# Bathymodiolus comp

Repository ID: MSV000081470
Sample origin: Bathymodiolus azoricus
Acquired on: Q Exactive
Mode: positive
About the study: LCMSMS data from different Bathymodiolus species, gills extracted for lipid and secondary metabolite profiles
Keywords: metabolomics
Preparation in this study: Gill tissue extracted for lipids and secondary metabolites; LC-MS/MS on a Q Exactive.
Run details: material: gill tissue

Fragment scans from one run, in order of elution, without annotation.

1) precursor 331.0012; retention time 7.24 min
strong (>30%): 269.267
medium (5-30%): 98.985 268.263 270.270
weak (<5%): 174.992 176.989 258.877 284.856 302.867

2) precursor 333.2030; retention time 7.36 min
strong (>30%): 98.985 260.875 304.865 333.205
medium (5-30%): 60.045 100.989 168.036 176.989 196.109 242.864 248.101 256.131 269.266 270.270 271.272 286.853 305.865 322.839

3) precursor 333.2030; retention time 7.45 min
strong (>30%): 98.985 260.875 304.864 333.204
medium (5-30%): 176.989 242.863 256.131 269.266 270.269 271.273 286.854 305.866
weak (<5%): 60.045 67.010 168.036 248.102 261.876 272.221

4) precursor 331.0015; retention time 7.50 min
strong (>30%): 269.267
medium (5-30%): 98.985 268.263 270.270
weak (<5%): 174.992 176.989 258.877 284.855 302.867

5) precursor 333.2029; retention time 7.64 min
strong (>30%): 98.985 260.875 304.864 333.205
medium (5-30%): 60.045 100.989 176.989 242.865 256.130 261.876 269.267 270.269 271.273 286.854 305.866 322.838
weak (<5%): 67.008 67.011

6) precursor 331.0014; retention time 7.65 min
strong (>30%): 269.267
medium (5-30%): 98.984 268.263 270.270
weak (<5%): 174.992 176.989 258.877 284.856 302.867

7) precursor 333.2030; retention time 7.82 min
strong (>30%): 98.985 260.875 304.864 333.208
medium (5-30%): 66.911 100.989 176.989 242.863 248.103 256.130 261.876 269.267 270.270 271.272 272.223 286.853 305.865 322.839

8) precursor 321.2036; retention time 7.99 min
strong (>30%): 292.838
medium (5-30%): 127.032 230.838 248.848 254.882 262.874 274.827 292.874 293.837 298.873 306.863 321.203
weak (<5%): 123.973 161.096 185.975 248.885 249.904 288.856

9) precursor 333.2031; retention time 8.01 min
strong (>30%): 98.985 260.875 304.865 333.204
medium (5-30%): 100.989 176.990 242.864 256.130 261.876 269.267 270.271 271.272 286.855 305.866 322.838
weak (<5%): 130.049 180.864 248.102

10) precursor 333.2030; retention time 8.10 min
strong (>30%): 98.985 260.875 304.865 333.205
medium (5-30%): 100.988 176.989 242.864 256.130 261.877 269.267 270.270 271.273 286.853 305.865
weak (<5%): 101.017 248.101 272.222 322.837

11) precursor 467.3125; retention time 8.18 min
strong (>30%): 467.313
medium (5-30%): 101.060
weak (<5%): 59.050 66.934 449.305

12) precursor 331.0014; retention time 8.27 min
strong (>30%): 269.267
medium (5-30%): 98.985 268.263 270.270
weak (<5%): 176.989 258.877 302.867

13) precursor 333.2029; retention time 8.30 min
strong (>30%): 98.985 260.875 304.865 333.204
medium (5-30%): 100.988 176.989 179.068 242.863 256.130 261.874 269.266 270.270 271.273 286.854 305.866 315.093 322.838
weak (<5%): 248.102

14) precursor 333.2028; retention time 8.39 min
strong (>30%): 98.985 260.875 304.864 333.204
medium (5-30%): 176.989 179.069 242.864 269.267 270.270 271.272 286.854 305.867
weak (<5%): 100.989 180.863 248.101 256.130 261.876 322.837

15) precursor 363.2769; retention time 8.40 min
strong (>30%): 266.248 302.224
medium (5-30%): 183.063 297.066 331.106
weak (<5%): 57.071 253.075 261.946 267.251 271.086 272.874 279.055 279.956 285.945 303.228 313.099 327.300 336.804

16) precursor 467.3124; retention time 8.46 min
strong (>30%): 467.313
medium (5-30%): 101.060
weak (<5%): 59.050 327.250

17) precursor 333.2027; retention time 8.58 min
strong (>30%): 333.203
medium (5-30%): 98.985 260.875 271.273 304.865
weak (<5%): 100.989 101.017 176.989 205.083 242.864 253.092 256.129 261.877 269.266 270.270 286.853 305.865 322.837

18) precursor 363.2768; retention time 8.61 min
strong (>30%): 266.248 302.224
medium (5-30%): 183.062 261.946 297.063 336.803
weak (<5%): 57.071 59.050 102.055 232.018 233.949 253.074 266.219 267.251 271.085 279.053 279.957 303.227

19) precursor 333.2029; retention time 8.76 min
strong (>30%): 98.985 304.865 333.204
medium (5-30%): 260.875 271.273 286.854 305.866
weak (<5%): 100.989 176.989 179.068 180.863 242.865 248.102 256.130 261.876 269.266 270.270 322.838

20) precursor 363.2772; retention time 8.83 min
strong (>30%): 266.248 302.224
medium (5-30%): 261.946 297.064 303.229 336.804
weak (<5%): 57.071 59.050 69.071 83.086 97.102 111.118 253.076 267.251 272.874 279.955 299.098 315.075

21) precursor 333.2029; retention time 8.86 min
strong (>30%): 98.985 260.875 304.865 333.204
medium (5-30%): 176.989 242.864 256.130 261.876 269.267 270.270 271.273 286.854 305.866 322.839
weak (<5%): 100.988 196.109 248.101 272.221

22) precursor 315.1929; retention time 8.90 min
strong (>30%): 254.212 254.248 256.879 300.869
medium (5-30%): 107.086 174.939 176.868 238.868 257.880 269.267 282.858 301.870
weak (<5%): 67.099 121.101 172.943 249.184 283.860 302.867

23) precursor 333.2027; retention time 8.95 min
strong (>30%): 98.985 260.875 304.865 333.206
medium (5-30%): 95.086 100.989 176.989 180.863 242.865 261.877 269.266 270.270 271.273 286.854 305.866 322.839
weak (<5%): 81.070 256.131

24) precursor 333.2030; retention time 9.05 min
strong (>30%): 98.985 260.875 304.864 333.207
medium (5-30%): 57.070 100.989 176.989 242.863 248.102 256.130 261.876 269.267 270.270 271.273 272.222 286.853 305.865 322.838

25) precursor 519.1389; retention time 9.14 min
strong (>30%): 91.058 167.055 299.062
medium (5-30%): 104.107 149.045 184.074 239.094 281.050 300.060 344.975 359.029 429.281
weak (<5%): 73.048 225.043 299.095 301.142 415.036 432.363

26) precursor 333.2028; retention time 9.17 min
strong (>30%): 98.985 260.875 271.273 304.865 333.206
medium (5-30%): 100.989 176.989 242.863 256.130 261.876 269.267 270.269 286.854 305.864 322.839
weak (<5%): 95.086 248.102 272.221

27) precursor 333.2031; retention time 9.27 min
strong (>30%): 98.985 260.875 271.273 304.865 333.207
medium (5-30%): 66.979 66.983 100.989 176.989 180.864 242.864 256.131 261.876 269.267 270.270 286.854 305.867 322.839

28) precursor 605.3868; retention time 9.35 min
strong (>30%): 605.388
weak (<5%): 104.108 184.073 215.012

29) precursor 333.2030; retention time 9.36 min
strong (>30%): 98.985 260.875 271.273 304.864 333.206
medium (5-30%): 66.982 100.989 176.989 196.110 242.863 256.130 261.876 269.267 270.270 272.220 286.854 305.866 322.838

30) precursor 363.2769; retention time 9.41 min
strong (>30%): 266.248 302.224
medium (5-30%): 267.251 279.054 297.065 303.230
weak (<5%): 67.055 81.070 84.081 95.086 102.055 253.076 261.946 271.086 279.955 336.804 337.801 345.242
